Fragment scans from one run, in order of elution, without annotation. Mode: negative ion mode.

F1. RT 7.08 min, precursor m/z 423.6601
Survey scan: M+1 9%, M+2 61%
[{423.6591, 100}  {421.6544, 13}  {379.2487, 9}  {344.7458, 11}  {342.7396, 9}  {342.7352, 8}]

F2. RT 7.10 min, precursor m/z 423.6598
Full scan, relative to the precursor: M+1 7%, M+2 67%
[{423.6594, 100}  {223.3101, 10}]

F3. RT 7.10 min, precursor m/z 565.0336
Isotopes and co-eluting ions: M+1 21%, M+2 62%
[{565.0340, 94}  {529.0561, 56}  {527.0583, 53}  {495.0785, 39}  {493.0787, 81}  {491.0845, 69}  {457.1030, 68}  {456.1070, 43}  {455.1058, 100}  {256.2384, 39}  {255.2324, 86}  {253.0949, 47}  {241.9051, 40}  {126.9056, 79}]

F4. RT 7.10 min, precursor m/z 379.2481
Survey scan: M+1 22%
[{379.2481, 100}  {297.2400, 52}]

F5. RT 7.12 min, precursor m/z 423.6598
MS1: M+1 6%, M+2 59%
[{423.6609, 100}  {421.6665, 22}  {344.7425, 22}  {126.9064, 27}]

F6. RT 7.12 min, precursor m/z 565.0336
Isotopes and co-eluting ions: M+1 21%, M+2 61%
[{565.0301, 40}  {530.0659, 16}  {529.0591, 55}  {495.0719, 26}  {493.0776, 38}  {492.2718, 21}  {491.0827, 40}  {457.1052, 49}  {455.1046, 44}  {419.1261, 30}  {383.1565, 19}  {255.2315, 100}  {126.9049, 79}]

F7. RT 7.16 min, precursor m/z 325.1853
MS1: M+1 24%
[{325.1842, 100}]

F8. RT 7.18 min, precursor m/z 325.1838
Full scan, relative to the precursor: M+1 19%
[{325.1836, 100}]

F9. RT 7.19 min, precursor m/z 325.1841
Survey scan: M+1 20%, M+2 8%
[{325.1832, 100}]

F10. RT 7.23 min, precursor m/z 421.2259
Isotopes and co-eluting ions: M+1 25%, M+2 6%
[{421.2270, 100}]

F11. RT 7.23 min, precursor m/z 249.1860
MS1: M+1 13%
[{249.1870, 100}]

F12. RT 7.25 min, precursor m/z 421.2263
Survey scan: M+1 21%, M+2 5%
[{421.2238, 100}  {151.1133, 23}]

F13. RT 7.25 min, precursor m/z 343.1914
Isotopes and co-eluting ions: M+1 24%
[{343.1917, 100}  {126.9073, 25}]

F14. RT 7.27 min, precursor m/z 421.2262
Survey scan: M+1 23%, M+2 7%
[{421.2287, 100}  {126.9044, 57}]

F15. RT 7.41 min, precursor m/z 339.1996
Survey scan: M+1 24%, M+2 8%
[{339.1993, 100}]

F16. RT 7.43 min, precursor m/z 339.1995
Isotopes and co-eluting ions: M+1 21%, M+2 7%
[{339.1989, 100}]

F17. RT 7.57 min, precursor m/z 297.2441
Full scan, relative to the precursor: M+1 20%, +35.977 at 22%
[{297.2432, 100}]

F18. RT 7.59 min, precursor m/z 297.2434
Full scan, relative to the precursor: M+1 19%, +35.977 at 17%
[{297.2433, 100}]

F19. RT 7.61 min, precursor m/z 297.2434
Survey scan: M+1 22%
[{297.2447, 100}  {253.2463, 12}]

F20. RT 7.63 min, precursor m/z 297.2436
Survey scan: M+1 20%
[{297.2429, 100}]

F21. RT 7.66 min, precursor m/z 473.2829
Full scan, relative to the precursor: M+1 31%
[{473.2836, 100}  {126.9038, 29}]

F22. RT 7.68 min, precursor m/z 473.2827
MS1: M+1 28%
[{473.2811, 100}  {126.9059, 24}]

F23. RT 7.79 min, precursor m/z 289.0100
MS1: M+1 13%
[{289.0120, 29}  {126.9056, 100}  {113.1817, 21}]

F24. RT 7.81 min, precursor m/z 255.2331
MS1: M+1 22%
[{255.2324, 100}]

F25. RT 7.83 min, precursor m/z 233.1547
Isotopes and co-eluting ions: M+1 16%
[{233.1546, 100}]

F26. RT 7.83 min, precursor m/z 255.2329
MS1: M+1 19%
[{255.2335, 100}  {116.0479, 6}]

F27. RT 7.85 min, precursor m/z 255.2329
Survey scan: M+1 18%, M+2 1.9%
[{255.2340, 100}]

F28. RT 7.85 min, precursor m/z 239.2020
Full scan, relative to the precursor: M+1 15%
[{221.0660, 100}]

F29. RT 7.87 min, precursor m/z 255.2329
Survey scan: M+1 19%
[{255.2330, 100}]

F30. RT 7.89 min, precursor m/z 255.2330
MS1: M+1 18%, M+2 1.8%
[{255.2330, 100}]

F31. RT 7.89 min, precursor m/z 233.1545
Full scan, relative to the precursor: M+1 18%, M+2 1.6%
[{233.1546, 100}]

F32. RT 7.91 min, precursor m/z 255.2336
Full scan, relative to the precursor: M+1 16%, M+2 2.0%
[{255.2331, 100}  {128.1896, 7}]

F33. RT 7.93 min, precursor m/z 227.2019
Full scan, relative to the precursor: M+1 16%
[{227.2016, 100}]

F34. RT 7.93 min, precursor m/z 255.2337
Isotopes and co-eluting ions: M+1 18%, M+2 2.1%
[{255.2338, 100}]

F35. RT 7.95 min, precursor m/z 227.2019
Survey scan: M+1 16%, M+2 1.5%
[{227.2013, 100}  {195.0634, 2}]

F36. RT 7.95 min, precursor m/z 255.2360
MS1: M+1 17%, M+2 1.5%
[{255.2327, 100}]

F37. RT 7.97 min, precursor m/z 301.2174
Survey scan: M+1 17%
[{301.2136, 47}  {255.2328, 100}]

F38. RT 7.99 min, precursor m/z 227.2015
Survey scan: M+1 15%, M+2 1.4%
[{227.2018, 100}  {188.9657, 2}]

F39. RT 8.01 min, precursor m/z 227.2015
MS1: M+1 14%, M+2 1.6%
[{227.2011, 100}]

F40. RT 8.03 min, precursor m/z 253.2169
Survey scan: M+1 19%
[{101.0605, 100}]

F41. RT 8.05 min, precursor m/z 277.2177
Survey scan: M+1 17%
[{205.1618, 100}]

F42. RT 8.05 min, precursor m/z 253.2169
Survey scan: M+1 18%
[{221.0662, 100}]

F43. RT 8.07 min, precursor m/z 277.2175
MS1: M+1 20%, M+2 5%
[{277.2164, 100}]

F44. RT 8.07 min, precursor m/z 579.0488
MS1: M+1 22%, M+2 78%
[{579.0452, 44}  {543.0798, 42}  {541.0767, 43}  {507.0934, 56}  {505.0993, 56}  {126.9053, 100}]

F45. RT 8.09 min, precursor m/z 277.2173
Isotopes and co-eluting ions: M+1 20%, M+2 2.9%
[{277.2151, 100}]

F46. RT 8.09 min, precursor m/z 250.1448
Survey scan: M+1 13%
[{250.1444, 100}]

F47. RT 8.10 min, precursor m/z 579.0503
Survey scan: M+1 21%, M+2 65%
[{579.0422, 58}  {577.0535, 37}  {545.0692, 43}  {543.0690, 83}  {126.9044, 100}  {101.0591, 64}]

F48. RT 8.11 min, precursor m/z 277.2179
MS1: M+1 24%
[{277.2180, 100}]

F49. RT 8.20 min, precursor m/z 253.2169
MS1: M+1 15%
[{253.2174, 100}]

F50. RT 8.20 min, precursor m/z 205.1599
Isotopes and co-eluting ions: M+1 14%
[{205.1597, 100}  {189.1274, 3}]

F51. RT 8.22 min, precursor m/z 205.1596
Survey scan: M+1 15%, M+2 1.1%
[{205.1597, 100}  {189.1272, 2}]

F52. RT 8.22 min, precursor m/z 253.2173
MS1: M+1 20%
[{253.2174, 100}]

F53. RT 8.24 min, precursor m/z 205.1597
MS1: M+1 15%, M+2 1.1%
[{205.1597, 100}  {189.1270, 2}]

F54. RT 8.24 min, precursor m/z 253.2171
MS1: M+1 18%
[{253.2168, 100}  {206.1635, 7}]

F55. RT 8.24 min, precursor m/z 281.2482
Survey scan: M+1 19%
[{281.2494, 100}]

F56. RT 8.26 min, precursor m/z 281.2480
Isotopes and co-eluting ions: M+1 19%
[{281.2466, 100}]

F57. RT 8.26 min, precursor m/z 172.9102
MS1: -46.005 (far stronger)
[{154.9483, 100}]

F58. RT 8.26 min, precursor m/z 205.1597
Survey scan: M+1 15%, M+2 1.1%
[{205.1596, 100}  {189.1273, 2}]

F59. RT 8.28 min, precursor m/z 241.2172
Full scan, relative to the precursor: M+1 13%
[{241.2167, 100}]

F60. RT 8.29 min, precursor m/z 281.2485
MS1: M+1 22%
[{281.2491, 100}]

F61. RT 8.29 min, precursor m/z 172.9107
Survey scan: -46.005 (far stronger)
[{154.9467, 100}]

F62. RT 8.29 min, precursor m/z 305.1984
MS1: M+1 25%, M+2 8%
[{305.1991, 52}  {290.1703, 14}  {289.1670, 68}  {220.0901, 16}  {219.0867, 100}]

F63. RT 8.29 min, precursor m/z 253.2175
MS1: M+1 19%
[{253.2176, 100}]

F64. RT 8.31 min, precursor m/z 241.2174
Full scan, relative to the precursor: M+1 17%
[{241.2164, 100}]

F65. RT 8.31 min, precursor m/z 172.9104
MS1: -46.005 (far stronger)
[{154.9463, 100}]

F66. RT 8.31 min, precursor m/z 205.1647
[{190.1340, 48}  {189.1279, 100}]

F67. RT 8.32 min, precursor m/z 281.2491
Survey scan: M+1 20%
[{281.2495, 100}]

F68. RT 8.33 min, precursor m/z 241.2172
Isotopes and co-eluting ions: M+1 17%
[{241.2168, 100}  {136.0515, 8}]

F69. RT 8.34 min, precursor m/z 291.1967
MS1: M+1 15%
[{291.1966, 100}  {236.9150, 23}]

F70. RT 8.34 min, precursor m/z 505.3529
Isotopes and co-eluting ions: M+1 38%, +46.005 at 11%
[{419.3579, 38}  {401.3432, 60}  {384.3338, 28}  {383.3313, 100}  {126.9057, 27}]

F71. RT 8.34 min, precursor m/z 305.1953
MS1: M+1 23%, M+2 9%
[{305.1986, 43}  {289.1661, 48}  {220.0919, 13}  {219.0873, 100}  {203.0565, 13}  {145.0690, 20}]

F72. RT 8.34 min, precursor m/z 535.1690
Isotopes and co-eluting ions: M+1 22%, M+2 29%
[{474.3901, 4}  {473.3834, 13}  {126.9052, 100}]

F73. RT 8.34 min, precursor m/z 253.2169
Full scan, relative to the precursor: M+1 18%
[{253.2183, 100}  {206.1628, 6}]

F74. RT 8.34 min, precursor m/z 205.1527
[{189.1289, 100}]

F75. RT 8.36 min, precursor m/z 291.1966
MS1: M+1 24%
[{291.1958, 100}  {136.0886, 27}]

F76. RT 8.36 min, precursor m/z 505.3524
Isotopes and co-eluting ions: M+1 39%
[{419.3508, 45}  {401.3462, 29}  {384.3351, 29}  {383.3306, 100}]

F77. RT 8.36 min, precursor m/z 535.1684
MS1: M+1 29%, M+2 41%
[{474.3893, 5}  {473.3887, 7}  {127.0395, 4}  {126.9050, 100}]

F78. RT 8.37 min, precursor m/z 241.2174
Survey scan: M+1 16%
[{241.2182, 100}]

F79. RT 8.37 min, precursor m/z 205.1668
[{189.1284, 100}  {115.0681, 15}]

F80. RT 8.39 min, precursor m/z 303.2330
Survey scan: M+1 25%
[{303.2287, 57}  {289.1672, 58}  {242.2198, 64}  {219.0857, 100}  {161.1001, 74}]

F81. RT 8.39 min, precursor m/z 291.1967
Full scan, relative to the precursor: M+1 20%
[{291.1946, 100}  {236.9229, 43}  {126.9041, 42}  {118.7229, 42}]

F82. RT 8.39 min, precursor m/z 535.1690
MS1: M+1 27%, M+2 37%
[{533.3579, 3}  {475.3932, 3}  {474.3887, 6}  {473.3829, 5}  {126.9050, 100}]

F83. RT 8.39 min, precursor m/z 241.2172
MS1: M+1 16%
[{241.2177, 100}]

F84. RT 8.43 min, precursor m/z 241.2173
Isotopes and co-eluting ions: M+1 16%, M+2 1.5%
[{241.2171, 100}  {222.8607, 5}]

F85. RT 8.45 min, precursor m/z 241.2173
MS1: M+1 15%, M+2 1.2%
[{241.2162, 100}  {241.1757, 3}]

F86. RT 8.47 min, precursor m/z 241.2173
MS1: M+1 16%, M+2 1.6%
[{241.2169, 100}  {223.2080, 3}]

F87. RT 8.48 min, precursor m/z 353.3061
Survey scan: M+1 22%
[{353.3041, 100}  {335.2948, 25}  {307.1877, 15}]

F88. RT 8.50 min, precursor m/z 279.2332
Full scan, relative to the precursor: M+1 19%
[{279.2324, 100}]

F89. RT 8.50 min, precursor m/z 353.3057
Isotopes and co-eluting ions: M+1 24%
[{353.3050, 100}  {335.2951, 12}]

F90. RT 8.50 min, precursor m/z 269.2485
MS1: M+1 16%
[{269.2491, 100}]

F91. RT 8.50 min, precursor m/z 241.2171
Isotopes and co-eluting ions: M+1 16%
[{241.2172, 100}]

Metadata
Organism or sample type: Asparagopsis taxiformis
Acquired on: Bruker timsTOF
This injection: material: gametophyte thalli; sampling year: 2021; time: Fall; month: 10
Study: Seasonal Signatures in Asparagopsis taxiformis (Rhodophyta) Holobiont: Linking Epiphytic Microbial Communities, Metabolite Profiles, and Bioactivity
